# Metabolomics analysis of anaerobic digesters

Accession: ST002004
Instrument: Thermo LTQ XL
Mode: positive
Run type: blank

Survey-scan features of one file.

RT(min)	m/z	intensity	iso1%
11.13	287.121	1.9e4	-
11.15	165.113	3.3e5	3
11.15	286.044	1.7e4	-
11.15	316.985	1.7e4	-
11.15	324.079	1.4e4	-
11.15	594.205	1.2e4	-
11.15	98.975	1.1e4	-
11.15	164.097	1.0e4	-
11.15	602.189	9.5e3	-
11.16	123.091	1.8e5	-
11.16	140.001	1.0e5	-
11.16	241.000	7.6e3	-
11.18	193.141	1.1e4	-
11.18	458.347	9.4e3	-
11.19	164.114	6.8e4	-
11.19	138.938	1.1e4	-
11.19	382.028	1.1e4	-
11.19	308.088	1.1e4	-
11.19	77.004	8.4e3	-
11.21	450.650	1.4e4	-
11.21	346.051	1.3e4	-
11.21	243.287	8.5e3	-
11.21	100.112	7.8e3	-
11.22	601.690	9.0e3	-
11.22	289.121	7.6e3	-
11.24	286.120	9.7e4	-
11.24	164.106	9.3e4	-
11.24	286.107	8.7e4	-
11.24	164.102	2.5e4	-
11.24	146.093	2.2e4	-
11.24	214.084	1.8e4	-
11.24	77.071	1.1e4	-
11.25	270.094	1.6e4	-
11.25	124.095	1.5e4	-
11.25	255.600	1.1e4	-
11.27	165.109	2.8e5	-
11.27	289.113	3.7e4	-
11.27	286.126	3.5e4	-
11.27	150.094	1.8e4	-
11.27	104.106	1.5e4	-
11.27	463.302	8.8e3	-
11.27	194.712	7.4e3	-
11.28	268.097	5.4e4	-
11.28	246.206	3.0e4	-
11.28	144.982	7.8e3	-
11.30	305.087	2.7e4	-
11.30	201.026	2.5e4	-
11.30	610.177	2.4e4	-
11.30	310.099	9.0e3	-
11.30	435.250	8.0e3	-
11.31	286.137	2.2e4	-
11.31	286.254	2.1e4	-
11.31	105.042	1.5e4	-
11.31	286.090	1.3e4	-
11.31	370.295	1.2e4	-
11.31	83.060	1.0e4	-
11.33	165.109	3.1e5	-
11.33	326.067	1.2e5	-
11.33	324.075	3.0e4	-
11.33	288.121	1.8e4	-
11.33	447.640	9.6e3	-
11.33	256.964	7.7e3	-
11.34	324.061	2.3e4	-
11.34	527.193	1.0e4	-
11.36	595.197	1.2e4	-
11.36	164.124	8.8e3	-
11.37	81.987	3.4e4	-
11.37	553.208	3.0e4	-
11.37	240.999	1.1e4	-
11.37	168.123	7.9e3	-
11.39	288.117	5.4e4	-
11.39	269.105	1.1e4	-
11.40	104.107	2.1e4	-
11.40	269.096	1.3e4	-
11.40	77.004	1.0e4	-
11.41	279.159	1.8e4	-
11.41	193.144	7.8e3	-
11.43	146.094	2.2e4	-
11.44	384.082	3.5e4	-
11.44	571.219	3.1e4	-
11.44	194.117	1.7e4	-
11.44	285.973	1.7e4	-
11.44	77.071	1.4e4	-
11.44	96.921	1.2e4	-
11.44	268.085	8.4e3	-
11.44	166.116	6.5e3	-
11.46	64.015	3.5e5	-
11.46	269.101	2.0e4	-
11.46	601.188	1.6e4	-
11.46	199.180	1.4e4	-
11.46	328.064	1.1e4	-
11.46	158.985	8.4e3	-
11.46	414.322	6.5e3	-
11.46	523.301	5.5e3	-
11.47	165.109	2.7e5	-
11.47	268.103	6.8e4	-
11.47	104.107	2.4e4	-
11.47	458.638	1.9e4	-
11.47	324.089	9.6e3	-
11.47	204.016	9.2e3	-
11.47	193.145	8.7e3	-
11.47	316.985	8.0e3	-
11.47	270.099	7.4e3	-
11.50	286.128	3.9e4	-
11.50	83.060	9.6e3	-
11.52	212.086	4.3e4	-
11.52	309.098	2.9e4	-
11.52	164.096	9.6e3	-
11.55	467.621	1.3e4	-
11.55	114.091	8.5e3	-
11.56	268.096	3.7e4	-
11.56	447.640	9.0e3	-
11.58	268.082	1.0e4	-
11.59	146.094	1.6e4	-
11.59	327.070	1.3e4	-
11.59	346.051	9.6e3	-
11.59	594.203	8.8e3	-
11.59	302.305	7.8e3	-
11.61	81.988	4.0e4	-
11.62	286.122	8.0e4	-
11.62	309.098	3.1e4	-
11.62	324.060	2.4e4	-
11.62	112.895	1.6e4	-
11.62	164.120	1.3e4	-
11.62	324.042	8.2e3	-
11.62	237.944	6.9e3	-
11.64	130.159	3.4e5	-
11.64	326.067	1.2e5	-
11.64	170.128	2.8e4	-
11.64	286.089	1.7e4	-
11.64	151.096	1.2e4	-
11.64	241.049	1.0e4	-
11.65	610.176	2.8e4	-
11.65	80.993	1.5e4	-
11.65	269.106	1.4e4	-
11.65	362.025	1.4e4	-
11.67	399.999	9.5e3	-
11.67	130.058	7.9e3	-
11.68	193.144	8.7e3	-
11.70	269.099	2.1e4	-
11.71	316.985	7.5e3	-
11.71	155.154	5.5e3	-
11.73	324.076	3.6e4	-
11.73	610.180	2.8e4	-
11.73	324.060	2.1e4	-
11.73	112.895	1.5e4	-
11.73	450.217	9.4e3	-
11.73	138.213	6.0e3	-
11.74	60.063	2.1e4	-
11.74	286.183	1.9e4	-
11.74	270.093	1.3e4	-
11.76	435.251	1.4e4	-
11.76	268.084	1.0e4	-
11.76	346.052	6.2e3	-
11.77	268.096	4.3e4	-
11.77	286.044	2.0e4	-
11.77	164.140	1.8e4	-
11.77	112.895	1.7e4	-
11.77	166.116	9.0e3	-
11.77	114.091	8.8e3	-
11.77	346.170	7.5e3	-
11.79	326.067	1.3e5	11
11.79	140.001	8.2e4	-
11.79	101.071	3.2e4	-
11.79	611.172	2.6e4	41
11.79	609.675	1.6e4	-
11.79	297.991	1.2e4	-
11.79	243.287	9.8e3	-
11.79	289.120	6.7e3	-
11.80	324.052	9.9e3	-
11.80	450.220	9.0e3	-
11.82	459.635	1.1e4	-
11.82	267.172	9.1e3	-
11.83	96.921	6.7e3	-
11.85	286.106	9.1e4	-
11.85	466.623	3.2e4	51
11.85	193.142	9.9e3	-
11.86	609.175	1.2e5	-
11.86	268.097	6.4e4	-
11.86	164.103	3.0e4	-
11.86	553.209	2.1e4	-
11.86	167.110	1.2e4	-
11.86	66.150	1.1e4	-
11.88	64.015	3.0e5	-
11.88	136.940	2.2e5	-
11.88	98.975	8.4e3	-
11.89	294.929	1.4e4	-
11.89	100.112	8.5e3	-
11.89	256.964	8.3e3	-
11.89	194.709	7.4e3	-
11.89	138.213	6.2e3	-
11.90	164.140	1.3e4	-
11.90	99.091	8.7e3	-
11.92	554.211	9.2e3	-
11.93	324.060	2.4e4	-
11.93	399.999	1.1e4	-
11.93	267.172	8.2e3	-
11.95	81.988	5.3e4	-
11.95	288.121	2.2e4	-
11.95	327.070	1.5e4	-
11.95	286.137	1.4e4	-
11.96	268.103	6.2e4	18
11.96	138.938	2.6e4	-
11.96	193.144	7.1e3	-
11.98	324.062	4.0e4	-
11.98	114.091	1.6e4	-
11.98	146.093	1.4e4	-
11.98	75.099	1.0e4	-
11.99	286.120	8.3e4	-
11.99	449.216	7.3e4	-
11.99	288.117	6.2e4	-
11.99	309.098	3.0e4	-
11.99	183.047	2.5e4	-
11.99	104.107	1.6e4	-
11.99	286.144	1.5e4	-
12.01	286.129	3.8e4	-
12.01	324.086	1.4e4	-
12.01	324.051	1.0e4	-
12.01	268.081	1.0e4	-
12.01	114.893	7.4e3	-
12.02	286.107	8.0e4	-
12.02	610.177	2.5e4	-
12.02	391.284	1.3e4	-
12.02	135.101	5.8e3	-
12.04	165.109	2.7e5	-
12.04	458.635	2.2e4	-
12.04	243.287	9.1e3	-
12.04	306.264	7.4e3	-
12.05	467.622	1.6e4	-
12.05	241.049	7.5e3	-
12.08	222.152	2.0e4	-
12.08	199.180	1.0e4	-
12.10	287.121	1.8e4	-
12.10	146.094	1.8e4	-
12.10	286.137	1.4e4	-
12.10	83.060	9.9e3	-
12.10	158.986	7.0e3	-
12.11	286.094	1.5e4	-
12.11	294.929	9.0e3	-
12.11	527.193	7.3e3	-
12.13	204.141	4.1e4	-
12.13	309.099	2.4e4	-
12.13	327.071	1.5e4	-
12.13	255.599	7.6e3	-
12.13	447.641	6.0e3	-
12.14	74.096	2.1e5	-
12.14	286.083	1.1e4	-
12.16	286.107	5.1e4	-
12.16	104.107	1.5e4	-
12.16	450.219	1.3e4	-
12.17	364.091	6.3e4	-
12.17	398.002	1.6e4	-
12.17	286.144	1.3e4	-
12.17	268.082	1.3e4	-
12.17	458.348	8.9e3	-
12.19	268.098	4.0e4	-
12.19	146.093	1.9e4	-
12.19	77.071	1.1e4	-
12.19	105.042	8.7e3	-
12.20	324.078	2.5e4	-
12.20	328.064	1.1e4	-
12.20	193.144	9.3e3	-
12.22	466.624	3.0e4	45
12.22	198.185	2.7e4	-
12.22	270.100	8.6e3	-
12.22	263.178	8.5e3	-
12.22	365.094	8.5e3	-
12.22	100.112	7.9e3	-
12.23	326.067	1.4e5	-
12.23	99.091	8.4e3	-
12.23	166.116	6.7e3	-
12.25	269.106	1.0e4	-
12.25	302.305	7.5e3	-
12.26	268.096	5.1e4	30
12.26	124.086	1.4e4	-
12.26	286.146	8.3e3	-
12.28	193.142	1.0e4	-
12.29	400.000	8.5e3	-
12.31	286.106	6.9e4	-
12.31	112.895	2.0e4	-
12.31	164.124	8.8e3	-
12.31	135.101	8.4e3	-
12.32	74.096	2.1e5	-
12.32	286.134	1.5e4	-
12.32	266.157	1.3e4	-
12.32	124.086	1.3e4	-
12.32	228.744	7.5e3	-
12.34	523.302	1.0e4	-
12.35	165.109	3.3e5	-
12.35	286.103	3.2e4	-
12.35	346.163	2.0e4	-
12.36	158.996	3.8e4	-
12.36	241.049	7.2e3	-
12.38	366.088	6.5e3	-
12.39	74.096	2.0e5	-
12.39	101.071	2.9e4	-
12.39	553.208	2.8e4	-
12.39	435.250	1.4e4	-
12.39	365.157	7.0e3	-
12.42	402.047	2.6e4	-
12.42	610.178	2.4e4	-
12.42	286.183	1.7e4	-
12.42	286.044	1.6e4	-
12.42	362.025	1.2e4	-
12.42	270.093	1.2e4	-
12.42	328.064	9.4e3	-
12.42	158.986	7.7e3	-
12.44	286.121	8.1e4	20
12.44	286.107	6.7e4	-
12.44	324.077	2.9e4	-
12.44	269.106	1.2e4	-
12.44	228.744	7.2e3	-
12.45	64.015	2.0e5	-
12.45	414.321	7.9e3	-
12.45	141.113	7.3e3	-
12.47	74.096	1.8e5	-
12.47	164.140	1.5e4	-
12.47	204.016	1.1e4	-
12.47	263.178	9.2e3	-
12.48	324.059	2.0e4	-
12.48	164.125	1.2e4	-
12.48	290.106	1.1e4	-
12.50	123.091	2.2e5	-
12.50	286.144	9.4e3	-
12.51	166.106	1.9e5	-
12.51	269.101	1.7e4	-
12.51	391.284	9.6e3	-
12.51	77.004	9.1e3	-
12.53	99.091	7.8e3	-
12.53	612.176	5.7e3	-
12.54	287.109	1.2e4	-
12.54	370.295	9.8e3	-
12.54	104.992	5.8e3	-
12.56	164.106	9.4e4	-
12.56	286.122	4.9e4	-
12.56	286.127	3.1e4	-
12.56	286.099	2.8e4	-
12.56	114.892	1.1e4	-
12.56	365.092	9.3e3	-
12.57	123.091	3.1e5	-
12.57	164.102	3.0e4	-
12.57	256.964	8.7e3	-
12.59	324.062	2.3e4	-
12.59	164.079	1.2e4	-
12.59	467.621	1.2e4	-
12.59	399.999	9.3e3	-
12.59	267.172	8.7e3	-
12.60	269.097	1.1e4	-
12.62	288.117	4.0e4	-
12.62	77.004	1.0e4	-
12.63	207.159	1.9e4	-
12.63	286.135	1.7e4	-
12.63	458.635	1.1e4	-
12.65	243.287	1.1e4	-
12.65	281.188	7.4e3	-
12.66	326.067	1.0e5	-
12.66	309.098	1.5e4	-
12.66	194.706	6.9e3	-
12.68	140.001	9.4e4	-
12.68	270.095	1.2e4	-
12.68	100.112	8.2e3	-
12.69	88.075	2.2e5	-
12.69	419.277	8.5e3	-
12.71	269.101	1.6e4	-
12.71	525.865	1.1e4	-
12.71	390.357	8.8e3	-
12.72	164.106	7.8e4	-
12.72	268.098	4.8e4	-
12.72	166.116	1.1e4	-
12.72	286.137	1.0e4	-
12.72	193.145	6.5e3	-
12.74	123.091	2.5e5	-
12.74	164.113	6.4e4	-
12.74	345.170	2.4e4	-
12.74	327.071	1.2e4	-
12.74	450.218	9.7e3	-
12.74	56.049	6.5e3	-
12.75	286.141	7.3e3	-
12.75	147.097	7.0e3	-
12.77	287.109	9.3e3	-
12.77	414.321	8.9e3	-
12.78	104.107	1.1e4	-
12.80	324.062	2.4e4	-
12.81	286.121	5.1e4	-
12.81	289.113	2.3e4	-
12.81	164.130	7.4e3	-
12.83	149.117	9.2e3	-
12.83	158.984	8.5e3	-
12.83	328.064	7.6e3	-
12.84	74.096	2.3e5	-
12.84	241.528	1.5e4	-
12.84	269.103	1.4e4	-
12.84	400.000	1.1e4	-
12.84	266.157	8.7e3	-
12.86	123.091	2.9e5	-
12.86	77.071	1.6e4	-
12.87	326.067	1.0e5	-
12.87	100.112	1.5e4	-
12.87	193.142	1.2e4	-
12.88	324.063	2.0e4	-
